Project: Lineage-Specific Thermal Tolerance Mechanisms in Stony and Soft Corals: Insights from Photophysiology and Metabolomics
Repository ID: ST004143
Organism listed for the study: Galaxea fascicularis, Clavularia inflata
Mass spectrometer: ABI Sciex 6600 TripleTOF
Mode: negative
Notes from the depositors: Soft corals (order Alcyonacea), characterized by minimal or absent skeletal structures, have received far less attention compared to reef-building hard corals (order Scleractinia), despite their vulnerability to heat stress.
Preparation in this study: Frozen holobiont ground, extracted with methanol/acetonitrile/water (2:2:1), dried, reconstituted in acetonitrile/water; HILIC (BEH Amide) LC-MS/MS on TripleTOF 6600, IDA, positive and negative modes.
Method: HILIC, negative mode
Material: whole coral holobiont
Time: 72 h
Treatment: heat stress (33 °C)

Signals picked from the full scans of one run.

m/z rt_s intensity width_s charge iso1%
165.018 398 1.4e3 42 - -
238.869 398 1.9e3 5 - -
416.250 399 2.3e3 6 - -
345.176 399 1.7e3 5 - -
186.040 399 1.9e4 3 1 8
231.097 399 1.1e4 3 - -
154.061 399 4.1e3 14 1 6
245.113 400 8.0e3 3 1 8
305.134 400 3.8e3 3 - -
208.022 400 2.0e3 3 - -
375.149 400 1.5e3 2 - -
233.153 400 1.4e3 45 - -
671.367 401 1.9e3 4 1 36
219.174 402 2.9e3 45 - -
172.957 405 6.7e3 28 - -
154.946 405 6.4e3 27 - -
501.202 405 2.3e3 3 1 27
658.371 405 1.8e3 6 - -
232.923 406 1.8e3 24 - -
119.016 406 2.7e3 42 - -
265.146 408 2.4e4 22 1 14
772.331 408 6.9e3 2 - -
272.881 408 6.0e3 3 - -
195.905 408 3.1e3 8 - -
176.894 408 2.1e3 9 - -
99.925 408 2.0e3 23 - -
259.838 410 1.4e4 4 - -
336.854 410 6.6e3 5 - -
254.893 410 6.1e3 2 - -
450.786 410 4.0e3 3 - -
176.933 410 3.4e3 5 - -
436.807 410 2.5e3 2 - -
690.679 410 2.2e3 2 - -
292.893 410 2.1e3 3 - -
152.917 410 1.9e3 4 - -
261.835 410 1.8e3 3 - -
556.748 410 1.7e3 3 - -
276.916 410 1.6e3 4 - -
794.648 410 1.4e3 2 - -
314.863 410 1.9e4 3 - -
